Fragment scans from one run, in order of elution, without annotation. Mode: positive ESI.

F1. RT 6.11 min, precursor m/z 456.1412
   Ion m/z  abundance
=====================
  117.0533        185
  133.0838         78
  241.1162        147
  276.9299         11
  329.1137         65
  341.2093         94
  353.4243         36
  362.9503         75
  366.1748         16
  373.1947        109
  383.8179        153
  440.1701        121
  456.1432        999

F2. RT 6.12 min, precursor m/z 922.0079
   Ion m/z  abundance
=====================
   89.0599         73
  247.0404        103
  433.9423         45
  788.6729         11
  794.8143         25
  887.9262         60
  922.0074        999

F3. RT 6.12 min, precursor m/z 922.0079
   Ion m/z  abundance
=====================
   57.0715        166
  309.1886         81
  565.9619         15
  586.1823         47
  764.5609         45
  789.9830         68
  901.9916          8
  906.8615         69
  922.0090        999

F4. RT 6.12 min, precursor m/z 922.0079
   Ion m/z  abundance
=====================
  225.9261         68
  236.0707         28
  245.9373         61
  265.0189         56
  321.9273        181
  342.9123         46
  400.1510         43
  453.9647         16
  454.9299         59
  507.0882         28
  545.9387        106
  546.9497         30
  554.9861         62
  565.9537         24
  566.4924         29
  594.3001         44
  594.9951         14
  635.9658         97
  657.9655         56
  659.9815         44
  675.9736        125
  677.9744        144
  737.4109         37
  789.9880        256
  790.0455         40
  790.9786         39
  922.0087        999

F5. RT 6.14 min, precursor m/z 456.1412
   Ion m/z  abundance
=====================
   87.0440        595
  113.0248        999
  159.1036        390
  297.1537        257
  344.8716        116
  366.8805         26
  399.2401        249

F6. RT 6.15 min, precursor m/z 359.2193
   Ion m/z  abundance
=====================
  101.0579        360
  146.1203         70
  177.1271        130
  183.0807        192
  189.0905        122
  193.0864        360
  198.1341        272
  213.0878        266
  229.1557        176
  230.1244         65
  238.1696        244
  251.1801        149
  270.2797        154
  286.9713        157
  292.8514         50
  293.2918         77
  295.2115         25
  296.8265        124
  297.1846         52
  297.2223        251
  313.1746        499
  313.2126        190
  314.2200        108
  315.1937         73
  315.2326        126
  316.0117        145
  341.1704        132
  341.2055        216
  343.1489        165
  345.1926        199
  359.2191        999

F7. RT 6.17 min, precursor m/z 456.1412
   Ion m/z  abundance
=====================
   89.0591        164
  122.0306         75
  133.0834         54
  177.1146         81
  214.1440        164
  219.1022         51
  235.1217         43
  277.1735         39
  306.0716        189
  306.1104         20
  314.8170         19
  315.1577        126
  331.2101         77
  366.9521         38
  382.1923        187
  389.1649         90
  398.2064         10
  409.1696         47
  440.1640         70
  456.1427        999

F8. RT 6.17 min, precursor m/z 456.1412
   Ion m/z  abundance
=====================
   55.0545        875
  105.0116        376
  132.1003        906
  174.1282        701
  197.8372        776
  273.9698        999
  295.1372        343
  362.1359        848
  400.2488        923
  422.3043        329
  440.2809        340

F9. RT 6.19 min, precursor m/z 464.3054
   Ion m/z  abundance
=====================
   87.0438        226
   91.0555        999
  117.0686        376
  134.0954        113
  247.0218        219
  250.1023        182
  256.0894         98
  295.1313        470
  297.2272        406
  328.7926        106
  331.2133        212
  334.8065        201
  356.0323        230
  366.1218         53
  386.1411        486
  408.2424        369

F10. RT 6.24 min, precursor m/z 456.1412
   Ion m/z  abundance
=====================
   87.0422        571
   89.0569        265
  293.1543        153
  306.0740        500
  308.0732        712
  321.2373        209
  323.1469        291
  365.1916        999
  365.3244        141
  389.2016        137
  393.9325        183
  410.8146        200
  413.0664        700
  413.2701        217
  418.0830        503
  428.1372        352
  441.8528        208
  456.1409        222

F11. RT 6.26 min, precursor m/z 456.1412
   Ion m/z  abundance
=====================
  115.9577        310
  133.0871        213
  174.1257        189
  286.1050        129
  306.0739        141
  306.8202         54
  351.1516        184
  354.1203         91
  354.3361        192
  383.8104         78
  403.1243         97
  413.1863        165
  416.1356        243
  421.2627        222
  425.7388        152
  429.2303        323
  456.1439        999

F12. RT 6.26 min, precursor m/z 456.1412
   Ion m/z  abundance
=====================
   74.0317        950
  107.0825        494
  119.0847        913
  123.1162        660
  161.1126        228
  169.1248         34
  192.0926        434
  199.1120        532
  244.1873        326
  255.1616        420
  273.0402        999
  273.0898         49
  357.1742         91
  369.1313        305
  373.1880        281
  403.7944        220

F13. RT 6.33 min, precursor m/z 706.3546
   Ion m/z  abundance
=====================
  155.0993        252
  397.2437         22
  621.0295        113
  660.9699         51
  706.3573        999

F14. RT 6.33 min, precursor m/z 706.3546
   Ion m/z  abundance
=====================
  357.2010        166
  368.1430        251
  441.1865        106
  442.2082        135
  496.7750        197
  554.9561        151
  589.2961        108
  629.2897         63
  666.4758        375
  673.3244         52
  706.3561        999

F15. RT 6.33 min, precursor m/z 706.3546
   Ion m/z  abundance
=====================
   95.0127        526
  173.0553        508
  271.1139        999
  346.1561        259
  389.1615        576
  391.2415        556
  402.1713        358
  467.2078         27
  587.2702         84
  589.2465        227
  614.3164         24

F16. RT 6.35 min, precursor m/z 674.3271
   Ion m/z  abundance
=====================
   59.0507         17
   97.0646        184
  102.0674         98
  177.1205         26
  243.1941        141
  433.2443        112
  541.1658        137
  629.7263         32
  674.3333        999

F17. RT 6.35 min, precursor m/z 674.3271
   Ion m/z  abundance
=====================
   70.0644        226
   89.0596         34
  252.1758        199
  547.4480         41
  559.0004         29
  658.3342        142
  674.3316        999

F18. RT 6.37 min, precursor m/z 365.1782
   Ion m/z  abundance
=====================
   62.9825          9
  123.0421          6
  126.0532          7
  127.0590          8
  153.0859         16
  183.9858         10
  199.0714          9
  210.1282          6
  241.2337          8
  253.1562          7
  255.1728          6
  256.1792          6
  259.1676          8
  260.9387         12
  262.2151         11
  263.2134          9
  267.1748         10
  269.1879          6
  285.1836         13
  287.2019         13
  307.2746         29
  308.2701          5
  315.1586         13
  320.0317          8
  329.1752          8
  332.8502          7
  347.1201         10
  348.1716         19
  350.1525          7
  350.2320         11
  365.1780        999

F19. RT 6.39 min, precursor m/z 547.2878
   Ion m/z  abundance
=====================
   85.0085        133
   89.0590        186
   95.0858         22
  103.0401        138
  174.1319         29
  185.0780        182
  191.0642        101
  199.0328        255
  207.1187        116
  261.1445         43
  275.1907         31
  375.2009        181
  376.4467         32
  415.8235        166
  418.7657         13
  424.2411         84
  481.7998        145
  509.2206        160
  531.3010        132
  547.2886        999

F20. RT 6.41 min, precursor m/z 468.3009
   Ion m/z  abundance
=====================
  132.0792         30
  145.0890        124
  158.0966         22
  174.1273        999
  175.1230        130
  212.8235         70
  261.0532         27
  265.1970         93
  331.1848        103

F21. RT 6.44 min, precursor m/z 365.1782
   Ion m/z  abundance
=====================
   57.0686        165
   87.0434         55
  107.0074        323
  115.0539         37
  121.0645        380
  121.0990         41
  157.0887        234
  158.0929        360
  159.0943         93
  172.1101        266
  175.1077        100
  184.1158        264
  198.1014         83
  227.1550         37
  228.1829        174
  240.2331        131
  241.1232        244
  251.1773        155
  259.1269        215
  259.8628         76
  274.8964        132
  304.8465        221
  310.1028        164
  319.0982         22
  322.7790         60
  335.1305        817
  337.1284        277
  349.1446        258
  350.1521        999

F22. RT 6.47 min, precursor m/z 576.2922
   Ion m/z  abundance
=====================
   64.9773         45
   88.0385        260
  102.0699        658
  103.0369        617
  117.0890        364
  177.0454        254
  177.1101        201
  235.1165         47
  265.1661        219
  323.1644        101
  427.2526        162
  441.1698        242
  453.1990        111
  496.9513         82
  529.3093        161
  532.1376         93
  532.3570        225
  561.3127         96
  561.7452         65
  576.2936        999

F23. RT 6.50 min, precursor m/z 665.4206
   Ion m/z  abundance
=====================
   87.0433         59
  134.0879         36
  147.0637         43
  162.0934         31
  179.1237        118
  263.1451         22
  288.1810         61
  335.2136        999
  335.3727         29
  336.2132         22
  337.2243         41
  347.0244         32
  532.1108         83
  554.0586         57
  555.6953         54
  631.0624        101
  632.3630         25
  665.4193        563

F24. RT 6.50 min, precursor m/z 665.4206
   Ion m/z  abundance
=====================
   81.0678         52
  106.0644         83
  107.0472         32
  132.0871         30
  135.0803        319
  158.0956         81
  160.9231         31
  161.7949         23
  162.0917        633
  163.0950         66
  167.0790         37
  199.1355         36
  214.1588         49
  235.0812         84
  270.0301         43
  299.1530         22
  305.1643         32
  316.2007         38
  319.1797         80
  335.2117        999
  336.2164        267
  337.2174         93
  337.9030         21
  370.3304         29
  388.8185         28
  598.4442         30

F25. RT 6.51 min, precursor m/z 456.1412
   Ion m/z  abundance
=====================
  151.1147         36
  246.1358        999
  264.1877        225
  317.8041        990
  319.1614        214
  343.1879        460
  348.2533        204
  349.1386        325
  356.1315        149
  363.1503        486
  364.8476        126
  393.1337        105

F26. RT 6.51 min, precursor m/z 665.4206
   Ion m/z  abundance
=====================
  103.0404        223
  133.0848        218
  177.1148         82
  187.1127        107
  263.1442        109
  264.2840         43
  331.2168         83
  335.2130        999
  336.0465         20
  336.2151        213
  473.1443         52
  532.1097         49
  591.0437         54
  648.4043         81
  648.8281         80
  649.3500         86
  665.4182        777

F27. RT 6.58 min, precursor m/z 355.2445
   Ion m/z  abundance
=====================
   56.0485        373
   88.0480        497
  116.0616        373
  117.0691        163
  142.0778        123
  143.0865        531
  157.0579        180
  169.1002        453
  171.0810        173
  173.0961        362
  185.0941         39
  185.1165        179
  189.0413        183
  195.1140        807
  195.1773         32
  197.1290        304
  209.1281        669
  211.1431        100
  215.1405        576
  220.0369        555
  223.1442        649
  229.0968        423
  253.0844        475
  264.1499        177
  265.1435        240
  314.1401        302
  339.1825        999
  339.2456        124
  343.2191        136

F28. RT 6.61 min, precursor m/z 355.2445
   Ion m/z  abundance
=====================
   58.9607        210
   73.0655         18
  119.0848        105
  155.1057        118
  175.0948        134
  209.1336         46
  221.1578         85
  224.0805         95
  249.8278        118
  278.0951        117
  278.1383         37
  282.8370         44
  283.2093        324
  284.0283         36
  284.1337         63
  285.1902         35
  291.1740        197
  295.1511        103
  312.9272         91
  313.2166        104
  317.0413        135
  337.1781        278
  338.1885         36
  339.8325        106
  340.2021         57
  355.2432        999

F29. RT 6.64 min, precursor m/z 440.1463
   Ion m/z  abundance
=====================
   57.0701         74
   89.0587        419
  109.0660        263
  137.8879        148
  141.0711        143
  169.1001        152
  207.1439        206
  213.0564        270
  219.8678        999
  237.0975        167
  252.8299        179
  259.0785        778
  268.9671        843
  269.0002         43
  277.8030        437
  294.7996        566
  320.3351        128
  331.2194        178
  364.2984        377
  372.2556        457
  395.1480        116

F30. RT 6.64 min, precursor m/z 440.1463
   Ion m/z  abundance
=====================
   86.0965        999
  189.8237        537
  256.0755        890
  256.1350         20
  286.1019         98
  287.3233         96
  296.1617        344
  312.0490        234
  324.0775        354
  344.1798        155

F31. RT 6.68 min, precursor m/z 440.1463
   Ion m/z  abundance
=====================
   59.0478        136
  103.0372        501
  171.1366        999
  188.1014        360
  211.0935        253
  311.1282        316
  356.1250        262
  367.7990        136
  368.3322         24
  381.1445        306
  404.2484        144
  424.8975        150
  425.1453        403
  440.1502        595

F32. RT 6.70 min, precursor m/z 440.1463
   Ion m/z  abundance
=====================
   57.0324        542
   67.0537        560
   83.0480        999
  133.0877        594
  187.0979        438
  204.0830        244
  334.0947        347
  343.0882        396
  360.0916         41
  397.0607        305
  402.1531        202
  425.2121        773

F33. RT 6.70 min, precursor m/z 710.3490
   Ion m/z  abundance
=====================
  131.0325        137
  222.8030         14
  323.1672         44
  575.7526         14
  583.2816         22
  592.9025        107
  606.3488         30
  627.4913         18
  629.8050         20
  671.9414         35
  675.3876         39
  676.2967         35
  693.3644         64
  694.3879         97
  707.7947         10
  710.3506        999

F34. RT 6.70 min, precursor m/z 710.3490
   Ion m/z  abundance
=====================
   89.0587         22
  111.9668         67
  141.0499         83
  158.0446         81
  182.8250         64
  225.0903        115
  253.1057        141
  271.1186         30
  309.8065         16
  340.1483         57
  453.1924         14
  549.2344         35
  575.2858         15
  692.3392         14
  694.5079         33
  710.3516        999

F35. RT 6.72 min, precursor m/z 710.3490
   Ion m/z  abundance
=====================
  138.9266        203
  191.0927         56
  218.1857        293
  355.1825        168
  384.0022        129
  393.1399         50
  575.1356        187
  576.1350         95
  576.7271         46
  579.1835         66
  629.3065        102
  647.0181         47
  671.0262         86
  710.3529        999

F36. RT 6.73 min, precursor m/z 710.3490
   Ion m/z  abundance
=====================
   64.9797        156
  103.0413        240
  271.1138        430
  273.1305         59
  279.1872        443
  343.1356        291
  526.1935        434
  569.0451        304
  608.3022        206
  635.2957        173
  667.1164        355
  710.3457        999

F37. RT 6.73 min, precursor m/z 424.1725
   Ion m/z  abundance
=====================
   59.0488        350
   89.0590        249
   90.9761        210
  164.0290        403
  174.0490        519
  274.1038        286
  288.8707        123
  325.1770         49
  341.1695         75
  367.1267        115
  369.8951         51
  378.2616        245
  386.1072        136
  405.8359         91
  407.3144         89
  408.7956        203
  424.1714        999

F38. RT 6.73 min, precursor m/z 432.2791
   Ion m/z  abundance
=====================
   89.0598        999
  103.0403        155
  117.9616        225
  133.0853        448
  134.0878         67
  135.0878        263
  143.1046        359
  184.0773         32
  221.1372        282
  229.1438        208
  309.1530        275
  325.7876        113
  326.7929        206
  327.2018        318
  355.1223        257
  389.1615        228
  402.1074        201
  415.1508        113
  415.2481        225

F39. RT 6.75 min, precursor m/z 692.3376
   Ion m/z  abundance
=====================
   89.0584        111
  265.1423         95
  271.1141        114
  317.7043         83
  513.8508         43
  615.3502         96
  623.2542         61
  642.4094         54
  647.2709         32
  682.0321         16
  692.3408        999

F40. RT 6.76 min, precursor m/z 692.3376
   Ion m/z  abundance
=====================
  204.8869         98
  271.1164        288
  272.1207         38
  347.2041        245
  355.1581         69
  484.2528         57
  498.2242         43
  512.1787        100
  517.2444         95
  674.3330        253
  675.3362        112
  692.3389        999

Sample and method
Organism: Tolypocladium inflatum
MS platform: 6545 Q-TOF LC/MS
Preparation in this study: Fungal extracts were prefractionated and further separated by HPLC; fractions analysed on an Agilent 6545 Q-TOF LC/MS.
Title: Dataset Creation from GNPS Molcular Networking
